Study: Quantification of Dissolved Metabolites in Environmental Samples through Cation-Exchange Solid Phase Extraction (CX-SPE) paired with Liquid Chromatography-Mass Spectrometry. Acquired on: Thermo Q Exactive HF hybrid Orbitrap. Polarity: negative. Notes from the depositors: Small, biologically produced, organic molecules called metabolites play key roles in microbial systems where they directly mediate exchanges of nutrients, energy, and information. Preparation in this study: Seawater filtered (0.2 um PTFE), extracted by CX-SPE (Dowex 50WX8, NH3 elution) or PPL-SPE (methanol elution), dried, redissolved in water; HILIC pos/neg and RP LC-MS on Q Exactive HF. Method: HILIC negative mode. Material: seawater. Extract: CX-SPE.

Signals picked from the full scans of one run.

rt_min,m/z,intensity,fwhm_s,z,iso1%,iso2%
19.54,139.006,7.7e4,205,-,-,-
19.54,243.100,7.4e4,9,-,-,-
19.54,185.046,5.9e4,14,-,-,-
19.54,215.094,5.2e4,11,-,-,-
19.54,258.100,3.8e4,8,-,-,-
19.54,267.100,3.7e4,5,-,-,-
19.56,169.051,6.9e4,7,-,-,-
19.56,117.045,6.9e4,12,-,-,-
19.56,160.070,4.6e4,50,-,-,-
19.56,163.051,4.0e4,13,-,-,-
19.56,244.976,3.8e4,11,-,-,-
19.56,215.057,3.6e4,8,-,-,-
19.56,144.020,3.5e4,30,-,-,-
19.58,173.083,1.6e5,46,-,-,-
19.58,234.100,4.7e4,67,-,-,-
19.58,145.040,4.1e4,11,-,-,-
19.58,186.067,4.1e4,6,-,-,-
19.58,271.095,3.8e4,14,-,-,-
19.59,114.935,6.4e4,12,-,-,-
19.59,187.098,4.2e4,139,-,-,-
19.66,151.070,3.9e4,21,-,-,-
19.67,194.940,5.0e4,35,-,-,-
19.67,377.983,4.2e4,25,-,-,-
19.69,74.961,3.6e4,45,-,-,-
19.71,114.935,6.6e4,8,-,-,-
19.74,212.016,5.5e4,11,-,-,-
19.76,204.989,2.2e5,16,2,22,-
19.76,286.891,4.1e4,27,-,-,-
19.79,61.027,6.5e4,33,-,-,-
19.81,118.008,5.0e4,46,-,-,-
19.82,212.134,5.8e4,28,-,-,-
19.86,61.036,5.5e4,44,-,-,-
19.87,94.004,1.2e5,6,-,-,-
19.87,119.060,1.1e5,40,-,-,-
19.87,117.020,1.1e5,20,-,-,-
19.87,158.046,1.0e5,45,-,-,-
19.87,94.040,6.5e4,43,-,-,-
19.87,172.070,5.5e4,20,-,-,-
19.87,242.105,5.3e4,12,-,-,-
19.87,164.057,4.7e4,65,-,-,-
19.87,215.068,3.7e4,95,-,-,-
19.89,177.041,6.9e4,16,-,-,-
19.89,97.003,6.4e4,17,-,-,-
19.89,201.089,3.7e4,10,-,-,-
19.94,174.078,8.1e4,49,-,-,-
19.94,212.130,6.2e4,8,-,-,-
19.94,223.073,4.1e4,35,-,-,-
19.95,114.935,7.1e4,10,-,-,-
19.95,127.014,4.9e4,34,-,-,-
20.00,61.001,2.8e5,5,-,-,-
20.00,109.003,4.2e4,29,-,-,-
20.00,144.020,4.0e4,52,-,-,-
20.00,217.084,4.0e4,13,-,-,-
20.00,282.111,3.8e4,21,-,-,-
20.00,187.081,3.7e4,25,-,-,-
20.00,192.089,3.7e4,18,-,-,-
20.00,176.065,3.7e4,82,-,-,-
20.02,85.028,8.5e4,348,-,-,-
20.02,114.935,7.1e4,8,-,-,-
20.02,134.864,4.8e4,5,-,-,-
20.02,61.004,4.1e4,21,-,-,-
20.02,347.886,4.0e4,67,-,-,-
20.04,244.906,9.8e4,160,-,-,-
20.04,239.105,5.0e4,18,-,-,-
20.07,197.083,4.3e4,22,-,-,-
20.12,123.901,1.2e5,21,-,-,-
20.13,61.017,1.0e5,12,-,-,-
20.15,122.054,4.0e4,22,-,-,-
20.15,227.093,3.5e4,11,-,-,-
20.18,132.867,7.9e4,12,-,-,-
20.20,221.068,4.7e4,24,-,-,-
20.20,79.956,3.7e4,23,-,-,-
20.23,109.003,3.8e4,37,-,-,-
20.23,145.040,3.7e4,11,-,-,-
20.23,92.026,3.5e4,8,-,-,-
20.25,107.037,8.9e4,8,-,-,-
20.25,138.940,3.5e4,109,-,-,-
20.27,61.001,2.8e5,4,-,-,-
20.27,116.024,2.2e5,40,-,-,-
20.27,166.957,2.1e5,385,-,-,-
20.27,140.046,1.6e5,69,-,-,-
20.27,184.062,1.3e5,23,-,-,-
20.27,137.046,1.2e5,23,-,-,-
20.27,183.067,1.1e5,110,-,-,-
20.27,225.089,1.0e5,33,-,-,-
20.27,155.035,9.4e4,7,-,-,-
20.27,135.067,9.1e4,35,-,-,-
20.27,200.094,9.0e4,39,-,-,-
20.27,146.054,8.7e4,55,-,-,-
20.27,94.040,6.7e4,14,-,-,-
20.27,135.038,5.9e4,84,-,-,-
20.27,192.077,5.5e4,23,-,-,-
20.27,164.065,5.4e4,66,-,-,-
20.27,103.029,4.5e4,40,-,-,-
20.27,61.009,4.0e4,20,-,-,-
20.27,251.105,3.7e4,8,-,-,-
20.27,151.070,3.6e4,37,-,-,-
20.27,190.955,3.5e4,14,-,-,-
20.28,214.081,2.4e5,80,-,-,-
20.28,144.056,2.2e5,88,-,-,-
20.28,61.115,1.9e5,25,-,-,-
20.28,96.056,1.8e5,86,-,-,-
20.28,310.878,8.8e4,36,-,-,-
20.28,241.085,7.5e4,29,-,-,-
20.28,93.019,6.7e4,24,-,-,-
20.28,212.877,6.7e4,39,-,-,-
20.28,178.073,5.7e4,23,-,-,-
20.28,153.066,5.2e4,24,-,-,-
20.28,121.059,5.1e4,62,-,-,-
20.28,163.051,4.9e4,24,-,-,-
20.28,96.044,4.6e4,19,-,-,-
20.28,124.039,4.5e4,115,-,-,-
20.28,258.922,4.4e4,29,-,-,-
20.28,96.019,4.4e4,76,-,-,-
20.28,190.081,4.1e4,16,-,-,-
20.28,137.071,4.1e4,34,-,-,-
20.28,68.024,4.1e4,18,-,-,-
20.28,112.051,4.0e4,31,-,-,-
20.28,201.089,3.9e4,16,-,-,-
20.28,152.082,3.7e4,101,-,-,-
20.30,93.034,2.0e5,298,-,-,-
20.30,137.054,5.7e4,12,-,-,-
20.31,92.049,1.8e5,723,-,-,-
20.31,87.019,8.6e4,8,-,-,-
20.31,61.036,6.8e4,25,-,-,-
20.31,123.038,6.3e4,46,-,-,-
20.31,218.105,5.5e4,36,-,-,-
20.31,119.035,5.2e4,50,-,-,-
20.31,206.068,4.8e4,16,-,-,-
20.31,102.019,4.8e4,7,-,-,-
20.31,170.046,4.7e4,87,-,-,-
20.31,197.083,4.3e4,24,-,-,-
20.31,124.014,4.1e4,32,-,-,-
20.31,181.051,3.6e4,46,-,-,-
20.31,149.071,3.6e4,26,-,-,-
20.33,110.071,4.1e4,124,-,-,-
20.33,139.975,3.5e4,32,-,-,-
20.33,228.050,3.5e4,7,-,-,-
20.33,348.870,3.5e4,6,-,-,-
20.35,334.897,2.9e5,198,-,-,-
20.35,114.935,7.6e4,17,-,-,-
20.35,61.027,6.8e4,35,-,-,-
20.35,227.105,5.8e4,30,-,-,-
20.35,111.008,4.4e4,26,-,-,-
20.36,141.000,1.4e5,112,-,-,-
20.36,96.987,5.0e4,56,-,-,-
20.36,84.044,4.7e4,18,-,-,-
20.36,171.102,4.3e4,17,-,-,-
20.36,187.073,4.3e4,7,-,-,-
20.36,456.835,3.6e4,35,-,-,-
20.38,212.017,7.1e4,88,-,-,-
20.40,61.001,2.4e5,5,-,-,-
20.40,244.084,5.0e4,58,-,-,-
20.40,188.082,3.9e4,45,-,-,-
20.41,110.043,1.3e5,40,-,-,-
20.41,122.054,4.5e4,31,-,-,-
20.43,93.045,6.7e4,8,-,-,-
20.43,114.935,6.6e4,7,-,-,-
20.43,181.073,5.4e4,31,-,-,-
20.43,108.032,4.0e4,59,-,-,-
20.43,114.055,3.6e4,26,-,-,-
20.44,135.030,1.2e5,56,-,-,-
20.44,123.030,8.4e4,19,-,-,-
20.44,96.032,4.3e4,16,-,-,-
20.44,126.066,3.5e4,25,-,-,-
20.48,117.018,6.2e4,30,-,-,-
20.48,227.094,5.4e4,20,-,-,-
20.49,99.044,3.5e4,17,-,-,-
20.49,102.019,3.5e4,13,-,-,-
20.51,212.132,7.3e4,89,-,-,-
20.51,228.070,6.7e4,87,-,-,-
20.51,82.960,3.9e4,60,-,-,-
20.53,416.843,5.6e4,35,-,-,-
20.53,192.089,4.1e4,13,-,-,-
20.53,118.004,3.9e4,20,-,-,-
20.54,440.861,8.8e4,159,-,-,-
20.54,212.134,5.3e4,8,-,-,-
20.54,159.011,3.5e4,67,-,-,-
20.56,101.060,1.8e5,719,-,-,-
20.56,146.965,9.0e4,84,-,-,-
20.56,61.027,6.7e4,14,-,-,-
20.56,118.951,4.3e4,46,-,-,-
20.58,365.869,4.6e4,57,-,-,-
20.58,120.971,4.5e4,33,-,-,-
20.59,179.057,1.3e5,37,-,-,-
20.59,84.027,9.7e4,119,-,-,-
20.59,149.071,4.1e4,20,-,-,-
20.59,188.046,3.9e4,18,-,-,-
20.59,95.975,3.5e4,8,-,-,-
20.61,222.915,6.4e4,60,-,-,-
20.62,157.011,6.6e4,23,-,-,-
20.66,506.833,5.6e4,13,-,-,-
20.66,195.052,5.2e4,12,-,-,-
20.66,92.013,3.8e4,8,-,-,-
20.67,227.058,6.7e4,19,-,-,-
20.67,311.169,5.3e4,20,-,-,-
20.67,116.934,5.2e4,129,-,-,-
20.67,137.071,4.3e4,46,-,-,-
20.67,164.057,4.2e4,12,-,-,-
20.69,137.035,2.3e5,71,-,-,-
20.69,210.078,1.2e5,7,-,-,-
20.69,108.039,1.2e5,17,-,-,-
20.69,142.040,1.0e5,11,-,-,-
20.69,107.037,9.2e4,11,-,-,-
20.69,211.074,6.8e4,63,-,-,-
20.69,188.094,6.1e4,62,-,-,-
20.69,108.044,5.8e4,12,-,-,-
20.69,227.105,5.7e4,24,-,-,-
20.69,163.051,4.4e4,13,-,-,-
20.69,253.085,4.2e4,61,-,-,-
20.69,231.088,3.8e4,29,-,-,-
20.71,320.896,5.2e4,46,-,-,-
20.72,114.935,6.7e4,9,-,-,-
20.75,129.055,7.3e4,183,-,-,-
20.75,347.886,5.7e4,62,-,-,-
20.75,88.039,3.5e4,39,-,-,-
20.77,61.027,5.0e4,10,-,-,-
20.79,137.940,1.7e5,85,-,-,-
20.79,123.901,1.3e5,73,-,-,-
20.79,114.935,9.1e4,18,-,-,-
20.79,149.054,5.9e4,117,-,-,-
20.79,149.082,4.0e4,19,-,-,-
20.79,79.956,3.6e4,50,-,-,-
20.80,90.970,2.6e5,231,-,-,-
20.80,157.086,4.1e4,93,-,-,-
20.82,61.027,6.6e4,31,-,-,-
20.82,61.010,5.3e4,19,-,-,-
20.82,206.163,4.4e4,64,-,-,-
20.82,223.073,3.6e4,44,-,-,-
20.84,61.002,1.1e5,13,-,-,-
20.84,328.880,4.5e4,61,-,-,-
20.85,180.926,5.5e4,53,-,-,-
20.85,158.016,3.8e4,12,-,-,-
20.85,476.828,3.5e4,28,-,-,-
20.87,95.060,6.3e4,64,-,-,-
20.87,187.081,3.5e4,15,-,-,-
20.89,119.946,4.5e4,92,-,-,-
20.90,188.046,4.6e4,18,-,-,-
20.92,112.014,5.0e4,24,-,-,-
20.92,234.100,4.1e4,52,-,-,-
20.93,127.050,1.6e5,47,-,-,-
20.93,98.035,1.2e5,22,-,-,-
20.93,99.055,8.3e4,115,-,-,-
20.93,104.024,8.0e4,15,-,-,-
20.95,94.029,1.8e5,105,-,-,-
20.95,61.017,7.7e4,8,-,-,-
20.95,246.100,5.6e4,64,-,-,-
20.95,112.051,4.6e4,66,-,-,-
20.97,135.055,1.5e5,28,-,-,-
20.97,139.050,1.5e5,48,-,-,-
20.97,165.078,1.1e5,64,-,-,-
20.97,125.071,5.3e4,54,-,-,-
20.97,139.062,3.8e4,21,-,-,-
20.97,188.065,3.7e4,16,-,-,-
20.97,151.070,3.6e4,20,-,-,-
20.97,154.025,3.5e4,23,-,-,-
20.98,370.864,8.2e4,41,-,-,-
20.98,61.036,6.7e4,7,-,-,-
20.98,212.016,4.2e4,8,-,-,-
20.98,124.059,4.1e4,39,-,-,-
20.98,99.044,3.5e4,24,-,-,-
21.02,158.035,7.5e4,21,-,-,-
21.02,149.071,3.6e4,10,-,-,-
21.03,115.029,7.9e4,32,-,-,-
21.03,124.014,3.7e4,12,-,-,-
21.06,210.932,4.5e4,68,-,-,-
21.06,119.043,3.9e4,51,-,-,-
21.06,85.003,3.7e4,19,-,-,-
21.06,69.016,3.5e4,7,-,-,-
21.08,61.001,2.8e5,10,-,-,-
21.08,101.023,1.1e5,205,-,-,-
21.08,91.021,1.0e5,43,-,-,-
21.08,219.088,7.0e4,28,-,-,-
21.08,167.046,4.3e4,46,-,-,-
21.08,394.851,4.2e4,28,-,-,-
21.08,107.060,3.8e4,31,-,-,-
21.08,209.068,3.8e4,19,-,-,-
21.10,115.075,1.4e5,115,-,-,-
21.10,190.955,3.9e4,23,-,-,-
21.11,84.990,5.4e4,86,-,-,-
21.13,143.071,5.2e4,83,-,-,-
21.15,109.941,6.5e4,20,-,-,-
21.16,227.097,5.3e4,16,-,-,-
21.18,117.055,3.5e4,8,-,-,-
21.19,154.061,1.3e5,7,-,-,-
21.19,199.062,7.5e4,32,-,-,-
21.19,124.039,5.9e4,21,-,-,-
21.19,180.041,4.8e4,12,-,-,-
21.19,160.070,4.3e4,61,-,-,-
21.21,246.898,4.0e4,59,-,-,-
21.23,61.027,6.0e4,12,-,-,-
21.23,172.970,5.0e4,45,-,-,-
21.24,61.017,1.0e5,6,-,-,-
21.24,114.935,8.4e4,7,-,-,-
21.24,204.913,8.1e4,33,-,-,-
21.24,156.943,7.4e4,49,-,-,-
21.24,242.176,3.9e4,39,-,-,-
21.24,117.928,3.5e4,10,-,-,-
21.28,144.975,1.8e5,336,-,-,-
21.28,159.030,7.8e4,19,-,-,-
21.28,227.094,7.7e4,12,-,-,-
21.28,262.908,5.3e4,21,-,-,-
21.28,542.799,4.2e4,46,-,-,-
21.28,271.095,3.8e4,15,-,-,-
21.28,122.043,3.5e4,13,-,-,-
21.28,160.949,3.5e4,47,-,-,-
21.28,129.045,3.5e4,6,-,-,-
21.29,111.055,2.8e5,47,-,-,-
21.29,187.062,2.7e5,103,-,-,-
21.29,119.024,2.7e5,18,-,-,-
21.29,160.051,2.3e5,47,-,-,-
21.29,202.073,2.3e5,18,-,-,-
21.29,133.040,2.3e5,46,-,-,-
21.29,146.072,2.1e5,103,-,-,-
21.29,198.078,2.1e5,17,-,-,-
21.29,164.046,2.1e5,24,-,-,-
21.29,201.078,1.6e5,18,-,-,-
21.29,191.057,1.5e5,47,-,-,-
21.29,108.056,1.4e5,112,-,-,-
21.29,185.083,1.4e5,13,-,-,-
21.29,268.925,1.3e5,184,-,-,-
21.29,174.067,1.3e5,17,-,-,-
21.29,188.057,1.3e5,16,-,-,-
21.29,115.039,1.2e5,181,-,-,-
21.29,203.093,1.1e5,19,-,-,-
21.29,200.057,1.0e5,18,-,-,-
21.29,162.078,9.0e4,19,-,-,-
21.29,190.062,8.2e4,21,-,-,-
21.29,158.072,8.0e4,21,-,-,-
21.29,196.062,7.7e4,18,-,-,-
21.29,176.082,7.3e4,17,-,-,-
21.29,226.074,7.2e4,8,-,-,-
21.29,147.056,6.7e4,16,-,-,-
21.29,242.105,5.9e4,18,-,-,-
21.29,156.041,5.7e4,17,-,-,-
21.29,259.095,5.3e4,14,-,-,-
21.29,178.934,4.5e4,57,-,-,-
21.29,207.052,4.4e4,5,-,-,-
21.29,215.068,4.4e4,68,-,-,-
21.29,123.067,4.2e4,27,-,-,-
21.29,231.089,3.9e4,16,-,-,-
21.29,139.975,3.5e4,16,-,-,-
21.29,186.041,3.5e4,17,-,-,-
21.31,97.040,3.0e5,94,-,-,-
21.31,149.046,2.8e5,47,-,-,-
21.31,177.078,2.3e5,46,-,-,-
21.31,161.046,2.2e5,18,-,-,-
21.31,173.046,2.1e5,46,-,-,-
21.31,146.035,2.1e5,47,-,-,-
21.31,190.073,1.9e5,18,-,-,-
21.31,172.062,1.9e5,46,-,-,-
21.31,84.019,1.5e5,25,-,-,-
21.31,85.040,1.3e5,90,-,-,-
21.31,178.062,1.3e5,19,-,-,-
21.31,228.089,1.2e5,24,-,-,-
21.31,156.056,1.1e5,13,-,-,-
21.31,176.046,9.8e4,18,-,-,-
21.31,217.073,7.7e4,17,-,-,-
21.31,232.084,7.5e4,8,-,-,-
21.31,237.090,6.3e4,16,-,-,-
21.31,141.066,6.3e4,47,-,-,-
21.31,182.047,5.2e4,17,-,-,-
21.31,181.073,4.7e4,53,-,-,-
21.31,153.066,4.7e4,18,-,-,-
21.31,224.094,4.0e4,19,-,-,-
21.31,146.046,4.0e4,27,-,-,-
21.32,180.077,8.1e4,22,-,-,-
21.34,214.081,2.0e5,30,-,-,-
21.34,350.870,6.4e4,30,-,-,-
21.34,170.056,3.8e4,15,-,-,-
21.36,400.868,2.0e5,124,-,-,-
21.36,193.073,1.2e5,104,-,-,-
21.36,207.088,6.1e4,64,-,-,-
21.36,192.089,3.6e4,13,-,-,-
21.36,377.984,3.6e4,57,-,-,-
21.37,138.066,2.6e5,104,-,-,-
21.37,216.089,1.5e5,142,-,-,-
21.37,151.051,1.2e5,47,-,-,-
21.37,205.073,1.1e5,19,-,-,-
21.37,160.062,1.1e5,16,-,-,-
21.37,143.036,7.6e4,8,-,-,-
21.37,218.068,6.1e4,18,-,-,-
21.37,125.899,5.1e4,30,-,-,-
21.37,108.032,5.0e4,16,-,-,-
21.37,148.062,4.9e4,23,-,-,-
21.37,206.068,4.8e4,40,-,-,-
21.37,188.046,4.4e4,14,-,-,-
21.39,61.036,7.0e4,26,-,-,-
21.39,178.073,4.7e4,16,-,-,-
21.39,119.048,4.1e4,11,-,-,-
21.41,61.027,6.6e4,9,-,-,-
21.41,61.004,3.8e4,10,-,-,-
21.42,161.083,1.2e5,17,-,-,-
21.42,164.082,1.1e5,17,-,-,-
21.42,221.068,3.7e4,27,-,-,-
21.44,97.040,2.8e5,11,-,-,-
21.44,166.062,1.9e5,86,-,-,-
21.44,140.046,1.9e5,25,-,-,-
21.44,134.071,1.3e5,47,-,-,-
21.44,151.062,9.3e4,17,-,-,-
